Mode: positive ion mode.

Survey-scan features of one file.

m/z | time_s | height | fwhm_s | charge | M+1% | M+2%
391.086 | 199 | 4.2e1 | 3 | - | - | -
209.055 | 200 | 9.4e1 | 4 | - | - | -
950.001 | 200 | 8.2e1 | 4 | - | - | -
239.044 | 200 | 7.5e1 | 3 | - | - | -
368.096 | 200 | 7.4e1 | 4 | - | - | -
401.090 | 200 | 6.6e1 | 4 | - | - | -
259.120 | 200 | 5.2e1 | 4 | - | - | -
352.081 | 200 | 5.0e1 | 3 | - | - | -
872.069 | 200 | 4.9e1 | 3 | - | - | -
952.005 | 200 | 4.0e1 | 2 | - | - | -
820.135 | 200 | 3.9e1 | 2 | - | - | -
873.049 | 200 | 3.6e1 | 2 | - | - | -
968.040 | 200 | 3.5e1 | 3 | 1 | 58 | -
184.114 | 200 | 1.4e2 | 3 | - | - | -
871.049 | 200 | 9.4e1 | 3 | - | - | -
623.151 | 200 | 7.9e1 | 2 | - | - | -
185.119 | 200 | 6.6e1 | 3 | - | - | -
259.124 | 200 | 5.3e1 | 5 | - | - | -
866.179 | 200 | 5.1e1 | 2 | - | - | -
501.967 | 200 | 4.6e1 | 3 | - | - | -
573.134 | 200 | 4.3e1 | 3 | - | - | -
407.056 | 200 | 4.1e1 | 4 | - | - | -
423.018 | 201 | 8.0e1 | 3 | - | - | -
138.126 | 201 | 3.7e1 | 4 | - | - | -
325.044 | 204 | 5.4e1 | 4 | - | - | -
353.992 | 205 | 1.1e2 | 3 | - | - | -
225.073 | 205 | 1.1e2 | 3 | - | - | -
440.034 | 205 | 9.2e1 | 4 | - | - | -
139.036 | 205 | 8.0e1 | 2 | - | - | -
440.020 | 205 | 9.0e1 | 5 | - | - | -
125.021 | 205 | 3.9e1 | 2 | - | - | -
903.235 | 208 | 8.2e1 | 4 | - | - | -
369.109 | 208 | 1.3e2 | 5 | - | - | -
369.103 | 211 | 9.3e1 | 3 | - | - | -
307.171 | 211 | 4.8e1 | 4 | - | - | -
757.193 | 213 | 6.8e1 | 3 | - | - | -
193.048 | 213 | 5.5e1 | 3 | - | - | -
279.128 | 213 | 9.3e1 | 3 | - | - | -
130.007 | 217 | 5.4e1 | 31 | - | - | -
128.951 | 218 | 7.4e1 | 23 | - | - | -
369.109 | 220 | 1.3e2 | 4 | - | - | -
125.023 | 221 | 4.4e1 | 3 | - | - | -
141.958 | 222 | 9.6e1 | 65 | - | - | -
353.122 | 222 | 4.4e1 | 4 | - | - | -
744.192 | 223 | 3.9e1 | 3 | - | - | -
194.064 | 224 | 1.3e2 | 3 | - | - | -
356.110 | 224 | 1.3e2 | 3 | - | - | -
409.017 | 224 | 1.2e2 | 4 | - | - | -
440.135 | 224 | 1.1e2 | 3 | - | - | -
176.055 | 224 | 4.7e1 | 2 | - | - | -
477.977 | 224 | 3.7e1 | 2 | - | - | -
826.127 | 229 | 1.4e2 | 3 | - | - | -
398.173 | 229 | 9.5e1 | 3 | - | - | -
800.173 | 229 | 8.8e1 | 4 | - | - | -
174.968 | 229 | 6.7e1 | 3 | - | - | -
425.069 | 229 | 1.4e2 | 3 | 1 | 24 | -
487.039 | 229 | 1.3e2 | 3 | - | - | -
409.099 | 229 | 1.3e2 | 3 | - | - | -
175.036 | 229 | 8.9e1 | 2 | - | - | -
414.071 | 229 | 8.7e1 | 3 | - | - | -
418.160 | 229 | 6.1e1 | 3 | - | - | -
432.173 | 229 | 5.3e1 | 2 | - | - | -
674.101 | 229 | 5.1e1 | 2 | - | - | -
482.032 | 229 | 5.0e1 | 3 | - | - | -
233.079 | 230 | 7.3e1 | 3 | - | - | -
452.018 | 231 | 1.1e2 | 3 | - | - | -
423.065 | 231 | 9.3e1 | 3 | - | - | -
382.087 | 231 | 8.2e1 | 3 | - | - | -
878.149 | 231 | 8.1e1 | 2 | - | - | -
595.142 | 231 | 7.3e1 | 4 | - | - | -
479.062 | 231 | 7.2e1 | 3 | - | - | -
319.138 | 231 | 7.2e1 | 2 | - | - | -
1010.018 | 231 | 5.3e1 | 2 | - | - | -
431.101 | 231 | 5.2e1 | 3 | - | - | -
381.096 | 231 | 4.7e1 | 3 | - | - | -
383.115 | 232 | 6.4e1 | 4 | - | - | -
269.055 | 232 | 6.2e1 | 3 | - | - | -
398.100 | 232 | 5.5e1 | 4 | - | - | -
403.105 | 232 | 4.7e1 | 6 | - | - | -
531.978 | 232 | 4.5e1 | 2 | - | - | -
517.007 | 232 | 3.7e1 | 2 | - | - | -
741.196 | 237 | 7.7e1 | 3 | 1 | 47 | 20
441.031 | 238 | 1.4e2 | 3 | - | - | -
425.072 | 238 | 1.3e2 | 3 | 1 | 32 | -
418.158 | 238 | 1.0e2 | 3 | - | - | -
208.067 | 238 | 9.9e1 | 3 | - | - | -
386.106 | 238 | 8.9e1 | 3 | - | - | -
811.116 | 238 | 8.4e1 | 3 | - | - | -
224.063 | 238 | 8.2e1 | 3 | - | - | -
760.197 | 238 | 6.5e1 | 4 | - | - | -
611.137 | 238 | 6.4e1 | 3 | - | - | -
337.999 | 238 | 4.8e1 | 3 | - | - | -
595.141 | 238 | 4.6e1 | 3 | - | - | -
320.015 | 238 | 4.3e1 | 3 | - | - | -
525.183 | 238 | 3.6e1 | 3 | - | - | -
175.037 | 238 | 3.5e1 | 3 | - | - | -
440.098 | 240 | 9.4e1 | 3 | - | - | -
1257.294 | 240 | 9.2e1 | 5 | 1 | 73 | -
422.092 | 240 | 3.5e1 | 2 | - | - | -
843.286 | 241 | 5.6e1 | 5 | - | - | -
